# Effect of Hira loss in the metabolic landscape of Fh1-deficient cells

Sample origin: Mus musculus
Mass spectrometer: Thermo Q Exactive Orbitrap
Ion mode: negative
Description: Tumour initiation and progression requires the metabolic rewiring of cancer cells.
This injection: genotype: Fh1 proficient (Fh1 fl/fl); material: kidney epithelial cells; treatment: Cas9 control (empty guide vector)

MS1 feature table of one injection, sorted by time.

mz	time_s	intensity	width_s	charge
871.591	104	8.4e4	21	-
266.741	105	1.6e5	12	-
220.793	105	1.1e5	12	-
202.073	105	1.0e5	18	-
194.050	105	1.0e5	6	-
228.052	105	9.2e4	15	-
158.046	105	9.2e4	12	-
105.961	106	8.1e5	13	-
159.066	106	3.9e5	25	-
268.740	106	1.3e5	14	-
118.918	106	1.0e5	28	-
252.088	106	8.8e4	9	-
136.992	108	4.1e5	30	-
203.104	108	1.8e5	12	-
144.067	108	1.8e5	21	-
79.956	108	1.1e5	9	-
199.073	108	1.0e5	14	-
168.059	108	8.9e4	15	-
164.036	109	2.9e5	27	-
174.077	109	1.9e5	15	-
167.852	109	1.3e5	20	-
127.051	109	1.1e5	23	-
167.054	109	9.9e4	7	-
177.023	109	8.6e4	9	-
130.051	110	6.4e5	8	-
146.046	110	4.8e5	13	-
213.056	110	4.6e5	22	-
216.088	110	3.5e5	24	-
80.965	110	3.2e5	84	-
105.936	110	2.0e5	29	-
142.917	110	1.2e5	27	-
166.047	110	1.0e5	21	-
155.002	110	8.8e4	14	-
355.099	110	8.7e4	27	-
136.041	110	8.3e4	15	-
259.130	111	4.4e5	13	-
78.919	111	1.8e5	44	-
154.037	112	2.9e5	30	-
343.064	112	1.2e5	20	-
171.020	112	8.8e4	23	-
126.905	112	8.3e4	24	-
116.035	113	1.2e5	20	-
160.062	114	9.4e5	21	1
118.051	114	6.4e5	22	-
154.064	114	2.9e5	17	-
75.006	114	2.6e5	7	-
95.980	114	1.7e5	34	-
125.900	114	1.4e5	13	-
167.054	114	1.0e5	16	-
214.060	114	8.8e4	16	-
203.002	116	1.8e5	15	-
155.072	116	1.8e5	26	-
80.012	116	1.0e5	15	-
74.025	116	8.8e4	27	-
103.999	117	7.6e5	27	-
217.083	117	5.3e5	26	1
232.925	118	1.0e5	23	-
174.955	118	8.7e4	24	-
357.049	119	5.9e5	37	-
154.948	119	2.1e5	24	-
80.917	119	2.1e5	44	-
140.920	119	1.3e5	32	-
173.958	119	1.2e5	23	-
107.934	119	9.0e4	20	-
76.988	120	8.6e4	20	-
93.035	121	1.1e6	6	-
75.013	123	1.1e5	5	-
358.050	123	1.0e5	21	-
103.999	124	7.1e5	15	-
125.900	124	9.9e4	9	-
108.996	125	2.8e5	30	-
172.992	126	2.6e5	13	-
87.045	132	9.1e5	19	-
75.013	133	1.0e5	23	-
194.906	134	3.3e5	41	-
244.171	134	1.1e5	12	-
103.999	135	6.4e5	5	-
74.992	135	1.5e5	19	-
213.186	135	1.1e5	50	-
87.045	137	9.2e5	5	-
98.949	137	1.7e5	6	-
194.083	137	1.0e5	74	-
235.954	137	9.6e4	31	-
93.009	139	1.1e5	61	-
138.020	140	8.9e5	78	-
75.011	140	4.6e5	9	-
188.987	141	1.0e6	6	1
222.792	141	2.8e5	18	-
224.791	141	2.2e5	19	-
220.793	141	2.0e5	19	-
75.012	141	1.6e5	27	-
180.841	141	1.2e5	16	-
105.990	142	1.5e5	24	-
178.844	142	1.2e5	19	-
87.045	144	9.6e5	7	-
75.006	144	1.9e5	5	-
282.253	144	1.2e5	28	-
219.165	144	1.2e5	65	-
356.173	144	1.1e5	21	-
279.234	144	8.3e4	18	-
